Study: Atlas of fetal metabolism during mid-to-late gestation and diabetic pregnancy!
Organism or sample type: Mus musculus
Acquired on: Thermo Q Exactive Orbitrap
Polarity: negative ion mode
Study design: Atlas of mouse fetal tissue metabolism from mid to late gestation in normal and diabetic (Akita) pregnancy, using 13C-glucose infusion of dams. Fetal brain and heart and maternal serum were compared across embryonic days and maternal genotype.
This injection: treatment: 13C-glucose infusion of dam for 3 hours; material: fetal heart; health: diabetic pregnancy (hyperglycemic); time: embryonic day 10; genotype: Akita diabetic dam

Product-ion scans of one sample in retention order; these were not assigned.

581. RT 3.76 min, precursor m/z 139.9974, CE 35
(68.013 0.257) (68.997 1.000) (73.028 0.027) (96.008 0.177) (112.003 0.027) (139.997 0.713)

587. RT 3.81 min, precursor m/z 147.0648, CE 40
(57.033 0.216) (59.012 1.000) (65.997 0.112) (68.994 0.120) (70.028 0.240) (85.028 0.665) (87.007 0.381) (99.044 0.183) (101.059 0.809) (103.002 0.273) (129.018 0.300) (136.166 0.107) (147.065 0.817)

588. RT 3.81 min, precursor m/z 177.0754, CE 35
(65.013 0.020) (65.997 0.022) (78.958 0.160) (108.044 0.032) (124.062 0.025) (135.018 0.038) (136.014 0.081) (136.039 0.068) (136.075 0.021) (137.034 0.026) (148.999 1.000)

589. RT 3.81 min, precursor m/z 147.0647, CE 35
(58.028 0.315) (59.012 0.198) (59.985 0.144) (63.961 0.337) (72.992 0.229) (75.007 1.000) (78.958 0.689) (79.956 0.266) (87.887 0.156) (121.028 0.212) (131.125 0.153)

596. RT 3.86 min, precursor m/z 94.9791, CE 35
(62.963 0.109) (76.969 1.000) (94.979 0.766)

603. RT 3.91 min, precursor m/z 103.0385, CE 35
(59.012 1.000) (73.028 0.125) (103.038 0.290)

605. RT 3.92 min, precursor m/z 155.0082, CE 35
(58.011 0.034) (67.029 0.668) (79.897 0.033) (83.049 0.027) (84.027 0.030) (92.053 0.030) (111.019 1.000) (111.080 0.043) (155.008 0.104)

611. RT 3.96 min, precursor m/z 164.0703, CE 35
(59.013 0.023) (72.008 0.326) (89.023 0.032) (91.039 0.130) (103.054 0.026) (119.049 0.029) (120.044 0.035) (121.028 0.023) (121.039 0.024) (147.044 1.000) (148.047 0.044) (164.070 0.520)

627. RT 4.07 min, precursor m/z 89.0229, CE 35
(71.012 0.034) (87.007 0.020) (89.023 1.000)

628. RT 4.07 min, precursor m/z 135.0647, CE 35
(55.017 0.055) (69.033 0.106) (71.012 0.071) (85.028 0.173) (87.044 1.000) (88.047 0.028) (109.941 0.031) (135.065 0.135)

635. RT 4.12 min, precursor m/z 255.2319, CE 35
(78.958 0.011) (255.232 1.000)

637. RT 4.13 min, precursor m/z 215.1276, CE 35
(72.008 0.029) (73.028 0.019) (78.994 0.028) (79.956 0.015) (80.973 0.020) (114.055 0.015) (127.075 0.019) (132.001 0.015) (144.029 0.109) (153.091 0.023) (153.127 0.664) (154.131 0.014) (166.053 0.142) (171.077 0.022) (171.101 0.047) (171.137 0.016) (197.117 0.617) (198.121 0.025) (215.128 1.000)

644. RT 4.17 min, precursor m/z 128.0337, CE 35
(51.929 0.036) (57.033 0.044) (58.992 0.800) (67.017 0.047) (68.994 0.713) (82.028 0.055) (83.990 0.063) (85.028 0.144) (128.034 1.000)

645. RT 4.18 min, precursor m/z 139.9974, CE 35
(68.013 0.227) (68.997 1.000) (73.028 0.053) (96.008 0.192) (139.997 0.680)

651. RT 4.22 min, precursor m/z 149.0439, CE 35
(58.028 0.120) (59.012 0.099) (63.961 0.356) (69.922 0.067) (72.992 0.137) (75.007 1.000) (78.958 0.302) (80.928 0.077) (105.064 0.175) (111.913 0.078) (121.064 0.091) (132.036 0.095) (149.044 0.679)

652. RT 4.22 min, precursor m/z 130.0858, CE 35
(58.028 0.006) (88.039 0.025) (130.086 1.000)

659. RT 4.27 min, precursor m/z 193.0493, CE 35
(59.012 1.000) (75.007 0.061) (107.085 0.072) (109.039 0.058) (109.046 0.065) (123.053 0.054) (124.006 0.374) (151.050 0.131) (152.001 0.255) (152.034 0.066) (177.021 0.262)

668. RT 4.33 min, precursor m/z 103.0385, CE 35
(57.033 0.035) (59.012 1.000) (73.028 0.653) (103.039 0.350)

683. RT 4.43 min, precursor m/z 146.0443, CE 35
(61.987 1.000) (72.992 0.026) (85.028 0.052) (87.007 0.023) (102.018 0.021) (102.055 0.039) (146.044 0.066)

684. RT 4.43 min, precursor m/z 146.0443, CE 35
(61.987 1.000) (72.992 0.038) (85.028 0.055) (87.007 0.028) (120.065 0.028)

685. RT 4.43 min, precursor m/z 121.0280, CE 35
(86.966 0.013) (93.033 0.079) (108.020 0.022) (121.028 1.000)

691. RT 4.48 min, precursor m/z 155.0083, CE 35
(67.029 0.041) (111.018 1.000) (112.022 0.032)

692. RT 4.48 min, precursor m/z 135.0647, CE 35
(55.017 0.061) (69.033 0.096) (71.012 0.071) (85.028 0.165) (87.044 1.000) (88.047 0.027) (103.039 0.020) (109.940 0.040) (135.065 0.141)

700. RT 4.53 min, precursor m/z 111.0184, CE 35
(60.032 0.028) (67.018 0.034) (67.029 0.094) (68.013 0.065) (111.018 1.000)

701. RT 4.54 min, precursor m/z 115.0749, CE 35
(54.084 0.030) (55.006 0.041) (59.012 0.065) (59.984 0.066) (68.994 0.084) (71.012 1.000) (71.049 0.144) (72.044 0.069) (74.023 0.624) (105.096 0.036) (115.075 0.556)

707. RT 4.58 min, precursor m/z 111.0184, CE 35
(52.862 0.055) (68.994 1.000) (69.033 0.152) (72.561 0.054) (91.242 0.061) (96.057 0.054) (96.713 0.064) (104.717 0.068)

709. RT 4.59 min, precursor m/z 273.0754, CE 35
(61.987 1.000)

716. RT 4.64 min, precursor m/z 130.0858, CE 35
(59.023 0.010) (130.086 1.000)

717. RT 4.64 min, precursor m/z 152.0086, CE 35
(61.987 0.010) (65.013 0.371) (65.997 0.317) (74.023 0.010) (79.956 0.218) (80.964 0.078) (81.044 0.013) (88.039 0.033) (106.979 0.228) (108.019 0.018) (108.044 0.011) (109.003 0.059) (109.022 0.010) (109.039 0.014) (122.036 0.017) (152.009 1.000)

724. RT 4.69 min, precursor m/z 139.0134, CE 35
(67.029 0.084) (95.024 1.000) (95.048 0.020) (96.027 0.025)

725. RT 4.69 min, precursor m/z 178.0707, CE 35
(60.992 1.000) (61.987 0.310) (91.029 0.042) (116.070 0.058) (134.034 0.070) (135.019 0.059) (135.030 0.022)

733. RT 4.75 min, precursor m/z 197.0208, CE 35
(61.987 0.040) (78.957 0.048) (80.973 1.000) (109.039 0.023) (110.023 0.033) (153.029 0.039) (153.091 0.025) (197.020 0.026)

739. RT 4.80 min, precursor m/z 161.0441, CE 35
(61.987 0.397) (71.012 0.084) (72.008 0.106) (73.028 0.113) (75.007 0.165) (77.978 0.041) (89.023 0.109) (96.965 0.127) (97.057 0.048) (101.023 0.131) (119.024 1.000) (120.044 0.575) (145.049 0.049) (147.043 0.380)

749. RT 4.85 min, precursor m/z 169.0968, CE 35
(59.030 0.031) (71.012 0.074) (99.044 0.061) (106.029 0.037) (109.916 0.032) (115.913 0.034) (125.034 0.044) (125.096 0.351) (126.029 0.382) (142.122 0.060) (169.097 1.000)

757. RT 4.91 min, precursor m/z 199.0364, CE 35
(62.963 0.976) (80.973 0.276) (128.995 0.033) (199.036 1.000)

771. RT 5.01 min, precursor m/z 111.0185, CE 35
(67.029 0.117) (68.013 0.077) (95.998 0.033) (111.018 1.000)

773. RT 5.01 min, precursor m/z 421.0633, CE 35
(62.963 0.157) (80.973 0.024) (199.036 1.000)

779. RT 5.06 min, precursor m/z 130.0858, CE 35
(59.024 0.030) (69.033 0.006) (86.060 0.034) (87.009 0.005) (87.043 0.005) (112.039 0.021) (113.023 0.009) (123.031 0.005) (130.086 1.000)

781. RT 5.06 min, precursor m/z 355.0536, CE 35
(62.963 0.106) (111.019 1.000) (111.049 0.021) (155.008 0.391) (199.036 0.414)

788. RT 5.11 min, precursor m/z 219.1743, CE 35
(219.090 0.014) (219.115 0.009) (219.174 1.000) (219.219 0.006) (219.269 0.010)

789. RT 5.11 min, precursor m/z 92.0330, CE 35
(66.998 0.007) (73.010 0.014) (74.022 0.026) (74.990 0.008) (90.017 0.018) (92.033 1.000)

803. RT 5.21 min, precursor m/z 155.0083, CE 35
(76.886 0.100) (88.029 0.093) (110.148 0.109) (113.024 0.137) (113.034 0.189) (113.059 1.000)

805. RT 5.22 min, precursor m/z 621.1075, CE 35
(62.963 0.052) (199.036 1.000) (421.063 0.030)

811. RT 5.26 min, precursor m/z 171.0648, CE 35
(78.958 0.128) (111.055 0.252) (111.080 0.156) (114.018 0.109) (129.091 1.000) (154.958 0.100) (155.045 0.227) (155.070 0.085)

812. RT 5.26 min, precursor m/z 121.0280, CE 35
(71.012 0.011) (83.964 0.013) (93.033 0.077) (108.020 0.019) (121.028 1.000)

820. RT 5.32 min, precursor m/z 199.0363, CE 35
(62.963 1.000) (80.973 0.283) (199.036 0.990)

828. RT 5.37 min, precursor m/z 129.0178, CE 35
(55.018 0.030) (57.033 0.362) (58.992 0.982) (67.017 1.000) (68.994 0.893) (71.013 0.069) (73.101 0.033) (83.012 0.031) (85.028 0.386) (86.060 0.105) (112.039 0.102) (129.018 0.114)

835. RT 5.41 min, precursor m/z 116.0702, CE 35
(72.044 0.023) (73.028 0.017) (98.023 0.034) (99.007 0.007) (116.070 1.000)

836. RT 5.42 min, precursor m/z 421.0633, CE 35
(62.963 0.166) (80.973 0.024) (199.036 1.000)

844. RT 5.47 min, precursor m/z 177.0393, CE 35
(50.008 0.069) (59.083 0.073) (65.997 0.102) (70.072 0.078) (71.013 0.121) (73.028 0.207) (75.007 0.095) (83.985 0.089) (87.007 0.148) (89.023 0.261) (92.013 0.202) (135.044 1.000) (161.044 0.254)

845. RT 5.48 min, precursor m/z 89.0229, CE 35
(51.012 0.008) (59.012 0.079) (71.012 0.034) (89.023 1.000)

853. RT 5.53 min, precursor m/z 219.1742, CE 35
(132.044 0.009) (219.174 1.000)

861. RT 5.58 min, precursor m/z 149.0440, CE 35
(62.963 0.563) (65.997 0.685) (80.963 1.000) (108.019 0.420) (108.044 0.521) (122.036 0.585) (134.018 0.447) (136.015 0.688)

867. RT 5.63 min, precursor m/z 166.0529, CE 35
(68.994 0.059) (79.956 0.367) (80.964 0.028) (166.053 1.000)

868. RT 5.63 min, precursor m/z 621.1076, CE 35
(62.963 0.060) (199.036 1.000) (421.061 0.035)

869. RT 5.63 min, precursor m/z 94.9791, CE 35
(76.968 1.000) (94.979 0.755)

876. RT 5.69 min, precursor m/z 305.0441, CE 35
(80.008 0.456) (87.999 0.450) (128.034 0.993) (139.929 0.446) (143.045 1.000) (160.006 0.694) (166.052 0.529) (223.758 0.630) (226.053 0.612)

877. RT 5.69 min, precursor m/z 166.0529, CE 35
(52.899 0.067) (68.938 0.065) (71.012 0.067) (79.955 0.086) (81.952 1.000) (82.959 0.094) (150.987 0.079) (151.049 0.242)

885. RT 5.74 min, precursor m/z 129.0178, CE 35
(59.012 0.074) (59.023 0.099) (70.028 0.318) (72.007 0.068) (84.008 0.084) (85.064 0.083) (87.044 0.237) (88.039 1.000) (102.018 0.210) (114.018 0.111)

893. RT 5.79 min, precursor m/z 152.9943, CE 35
(62.963 0.642) (68.013 0.079) (75.052 0.033) (78.957 0.058) (80.973 1.000) (84.008 0.230) (109.039 0.048) (111.019 0.407) (112.003 0.096) (112.014 0.081) (136.998 0.070) (137.982 0.197)

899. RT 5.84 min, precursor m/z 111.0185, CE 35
(60.544 0.129) (61.846 0.122) (67.029 1.000) (90.557 0.148) (96.520 0.142) (111.019 0.887)

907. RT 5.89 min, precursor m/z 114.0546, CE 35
(66.033 0.015) (71.012 0.021) (86.023 0.005) (114.055 1.000)

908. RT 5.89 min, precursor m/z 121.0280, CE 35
(61.982 0.012) (91.017 0.015) (93.033 0.080) (121.028 1.000)
